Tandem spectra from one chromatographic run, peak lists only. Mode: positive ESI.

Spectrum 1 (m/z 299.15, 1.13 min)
[223.0751,100];[255.1012,96];[256.1043,34];[195.0803,29];[224.0783,28];[299.1470,26];[237.0906,21];[192.1020,18];[269.1159,15];[209.0957,11];[196.0840,10];[235.0751,9];[238.0941,8];[270.1198,8];[239.1059,8];[62.0190,7];[240.0775,7];[193.1052,7];[254.0928,6];[219.0805,4];[160.0762,3];[207.0801,3]

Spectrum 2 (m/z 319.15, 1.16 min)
[192.0379,100];[141.9860,31];[190.0400,10];[191.0432,9];[139.9875,6];[193.0414,4];[210.0485,3];[190.0220,3];[123.9756,3]

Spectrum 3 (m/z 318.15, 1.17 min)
[190.0398,100];[139.9878,35];[192.0380,28];[191.0433,10];[141.9859,7];[208.0507,5];[188.0247,4];[121.9772,3];[85.0289,3]

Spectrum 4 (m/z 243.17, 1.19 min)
[243.1700,100];[225.1596,63];[171.1125,42];[153.1022,32];[102.0915,27];[84.9601,16];[84.0809,12];[123.1169,11];[182.1540,10];[81.0702,9];[141.1018,9];[110.0965,7];[72.0814,6];[183.9685,6];[98.0968,6];[110.0602,5];[114.0913,4];[164.9693,4];[62.0606,3];[182.9801,3];[128.1068,3];[140.0818,3]

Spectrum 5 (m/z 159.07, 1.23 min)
[128.9507,100];[55.9351,81];[135.9452,50];[57.0342,37];[146.9612,33];[125.0025,20];[153.9556,19];[90.9480,19];[107.9506,17];[106.9922,16];[72.9377,15];[88.9688,14];[114.9716,12];[125.9610,11];[113.9637,8];[97.0078,8];[132.9583,7];[89.9402,7];[117.9347,6];[73.9454,6];[70.9584,5];[117.0545,5]

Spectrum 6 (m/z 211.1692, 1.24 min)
[99.0807,100];[109.1014,51];[155.1063,36];[137.0960,34];[95.0859,34];[95.0495,31];[211.1690,28];[135.1167,26];[83.0859,22];[193.1592,16];[93.0702,13];[99.0446,13];[107.0859,12];[81.0703,11];[175.1481,11];[55.0549,10];[119.0858,9];[85.0654,9];[123.1172,9];[67.0548,8];[121.1013,8];[111.0807,8]

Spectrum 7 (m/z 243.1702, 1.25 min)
[114.0915,100];[85.0652,40];[113.0599,31];[243.1702,16];[131.1179,13];[225.1595,12];[171.1128,7];[153.1022,6];[84.9601,5];[208.1334,3];[84.0812,3];[102.0915,3];[115.0948,3];[182.1544,3]

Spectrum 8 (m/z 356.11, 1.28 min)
[235.0598,100];[205.0493,63];[259.0598,33];[319.0809,24];[236.0632,24];[289.0703,21];[245.0805,20];[206.0533,15];[301.0703,15];[273.0754,13];[217.0493,11];[260.0632,10];[320.0842,9];[233.0444,8];[290.0736,7];[337.0912,7];[265.0701,7];[246.0840,6];[219.0649,6];[247.0600,5];[302.0736,5];[243.0285,5]

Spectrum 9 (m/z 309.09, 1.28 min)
[203.0525,100];[309.0933,12];[136.9740,7];[154.9849,5];[187.9936,4];[127.0866,4];[235.9576,3];[273.8565,3]

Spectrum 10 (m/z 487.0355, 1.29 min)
[306.9897,100];[366.9927,88];[337.0029,81];[397.0039,78];[276.9792,55];[264.9790,49];[318.9893,47];[355.0124,30];[293.9810,24];[324.9985,21];[324.9860,18];[330.9907,17];[282.9892,14];[365.9861,14];[391.0097,12];[217.0490,12];[351.9700,12];[373.0003,11];[292.9738,11];[320.9685,10];[192.9605,10];[337.9970,10]

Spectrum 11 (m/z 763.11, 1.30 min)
[493.0212,100];[523.0309,72];[480.0140,52];[451.0104,47];[306.9894,42];[494.0243,31];[522.0231,29];[409.0216,27];[348.9992,26];[438.0025,25];[481.0170,24];[524.0335,23];[452.0151,20];[505.0210,19];[595.0526,18];[552.0353,18];[330.9887,17];[510.0236,15];[553.0380,14];[504.0135,14];[318.9899,13];[624.0575,13]

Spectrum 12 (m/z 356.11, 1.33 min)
[235.0599,100];[205.0494,60];[259.0598,32];[236.0633,25];[319.0809,23];[289.0704,20];[245.0805,20];[206.0534,15];[301.0703,15];[273.0753,11];[217.0493,11];[260.0632,10];[320.0845,10];[233.0442,7];[290.0739,7];[265.0703,7];[337.0920,6];[219.0648,6];[246.0840,6];[247.0602,5];[302.0733,5];[274.0789,4]

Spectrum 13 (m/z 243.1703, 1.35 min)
[243.1700,100];[171.1126,62];[225.1593,46];[129.0655,27];[84.9602,21];[86.0969,18];[111.0553,16];[182.1539,14];[98.0966,14];[128.1071,13];[84.0812,11];[114.0915,10];[183.9691,8];[141.1014,7];[182.9802,4];[153.1014,4];[152.9691,3];[182.0890,3];[72.0810,3];[69.0701,3];[162.9731,3];[102.9704,3]

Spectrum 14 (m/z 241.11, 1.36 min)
[181.0857,100];[84.9601,98];[162.9733,59];[180.9840,55];[192.0777,42];[102.9703,12];[154.0623,7];[177.0545,7];[132.9582,6];[195.1013,6];[150.9687,6];[223.0962,5];[164.0832,5];[182.0894,5];[208.8832,4];[180.0782,4];[193.0821,2];[151.0754,2];[134.9787,2];[198.9948,2];[148.0523,2]

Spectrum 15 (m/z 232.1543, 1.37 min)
[114.0915,100];[214.1435,26];[132.1019,18];[115.0949,5];[55.0549,5];[101.0599,5];[96.0810,5];[69.0703,4];[115.0756,4];[97.0653,3]

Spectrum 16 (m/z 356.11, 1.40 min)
[205.0494,100];[235.0598,90];[259.0598,34];[206.0528,23];[236.0632,23];[231.0649,21];[271.0598,17];[245.0805,17];[283.0599,14];[301.0703,12];[260.0633,10];[217.0492,10];[193.0494,7];[232.0682,5];[284.0632,5];[319.0807,5];[272.0634,5];[289.0703,5];[255.0647,5];[273.0752,5];[246.0840,5];[302.0731,4]

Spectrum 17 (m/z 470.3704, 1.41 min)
[114.0915,100];[227.1751,89];[357.2856,54];[470.3695,49];[244.2017,44];[209.1650,44];[340.2590,42];[322.2487,36];[453.3431,27];[96.0811,22];[226.1912,20];[131.1180,18];[452.3606,17];[339.2746,13];[228.1592,11];[113.1074,7];[228.1787,7];[358.2882,6];[210.1677,3];[454.3438,3];[435.3314,3];[69.0704,3]

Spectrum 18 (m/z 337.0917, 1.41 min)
[205.0493,100];[259.0598,61];[231.0649,33];[283.0597,20];[271.0597,19];[245.0803,16];[301.0706,11];[217.0497,8];[255.0653,7];[206.0528,6];[193.0491,6];[260.0633,5];[273.0752,4];[319.0809,4];[203.0695,4];[289.0710,3];[235.0605,3];[229.0486,3];[232.0684,2];[85.0288,2];[231.0282,2]

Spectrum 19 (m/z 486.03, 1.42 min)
[333.9771,100];[325.0008,34];[288.9788,31];[305.9802,28];[347.9915,26];[306.9892,25];[292.9737,25];[331.9976,24];[317.9827,20];[319.9616,19];[289.9858,18];[293.9809,16];[307.9938,16];[366.9926,13];[330.9901,12];[276.9798,12];[365.9853,11];[309.9778,10];[310.9852,10];[318.9886,10];[348.9947,10];[343.9975,9]

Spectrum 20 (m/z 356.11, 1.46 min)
[205.0493,100];[235.0598,95];[259.0597,35];[236.0633,24];[206.0528,20];[231.0647,20];[245.0806,16];[271.0597,15];[283.0603,13];[301.0709,12];[260.0634,10];[217.0488,9];[289.0706,8];[319.0803,7];[246.0836,6];[64.9680,6];[273.0750,6];[255.0648,5];[284.0632,4];[272.0636,4];[302.0732,4];[193.0495,4]

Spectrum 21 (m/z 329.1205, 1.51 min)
[178.0860,100];[329.1206,48];[179.0895,15];[114.0913,3]

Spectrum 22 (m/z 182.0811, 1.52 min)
[136.0755,100];[164.0703,97];[182.0810,79];[108.0810,43];[125.0597,32];[126.0550,32];[155.9748,29];[154.0861,28];[81.0703,21];[126.0915,20];[113.9640,20];[79.0546,12];[177.9560,12];[132.9588,12];[158.9532,12];[84.9600,11];[102.9483,10];[114.9483,10];[95.0494,8];[154.9467,8];[109.0648,8];[67.0546,8]

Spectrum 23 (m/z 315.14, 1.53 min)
[265.0856,100];[237.0907,53];[266.0897,38];[297.1118,22];[238.0940,15];[233.0594,14];[282.0881,12];[205.0644,10];[298.1152,8];[234.0635,4];[283.0918,4];[267.0938,3]

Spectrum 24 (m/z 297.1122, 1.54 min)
[237.0907,100];[265.0856,68];[205.0646,33];[282.0882,22];[233.0595,20];[266.0919,16];[267.0648,8];[238.0941,7];[250.0623,5];[254.0938,5];[177.0698,4];[222.0672,4];[251.0680,3];[234.0656,3];[206.0685,2];[281.1042,2]

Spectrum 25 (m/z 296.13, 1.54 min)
[296.1277,100];[237.0908,67];[265.0856,50];[205.0646,21];[282.0880,17];[233.0595,13];[266.0936,7];[64.0209,5];[267.0652,4];[222.0673,4];[250.0614,3];[177.0693,3];[254.0933,3];[281.1045,3];[225.8859,2];[64.0247,2]

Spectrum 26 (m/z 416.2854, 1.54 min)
[89.0601,100];[133.0859,39];[265.0857,15];[297.1132,4];[195.7806,3];[82.9636,3];[87.0445,3];[183.0046,2];[73.0652,2]

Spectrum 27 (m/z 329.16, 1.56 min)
[265.0856,100];[237.0906,36];[266.0892,32];[282.0882,24];[297.1119,21];[233.0594,20];[209.0959,14];[238.0942,10];[219.0801,9];[253.0860,8];[247.0746,8];[283.0917,8];[234.0635,7];[298.1148,6];[267.0648,5];[191.0853,5];[210.0996,4];[205.0640,3];[248.0795,3];[250.0620,2];[225.0910,2];[220.0838,2]

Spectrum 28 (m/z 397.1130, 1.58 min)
[205.0493,100];[289.0704,69];[319.0806,43];[301.0702,27];[233.0443,22];[259.0598,18];[247.0596,15];[337.0911,13];[217.0493,10];[273.0749,8];[249.0758,7];[219.0652,7];[193.0494,7];[235.0597,7];[277.0699,6];[245.0814,6];[283.0599,6];[331.0788,6];[206.0542,6];[271.0605,3];[320.0847,3];[290.0745,3]

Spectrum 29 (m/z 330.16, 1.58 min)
[266.0891,100];[238.0942,35];[298.1153,28];[267.0924,27];[265.0857,16];[283.0917,10];[234.0630,9];[237.0908,9];[299.1181,8];[239.0969,6];[206.0678,5];[233.0593,2];[284.0943,2];[268.0976,2];[235.0662,2];[254.0890,2]

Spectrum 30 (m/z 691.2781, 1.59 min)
[265.0857,100];[297.1118,73];[328.1543,34];[266.0889,10];[298.1162,6];[237.0914,5]

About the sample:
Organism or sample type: Euphorbiaceae
MS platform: Q-Exactive Plus
Preparation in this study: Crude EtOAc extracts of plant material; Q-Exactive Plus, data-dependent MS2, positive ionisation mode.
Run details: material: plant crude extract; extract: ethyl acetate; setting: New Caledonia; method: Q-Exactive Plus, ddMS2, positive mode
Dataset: New Caledonian Euphorbiaceae part1
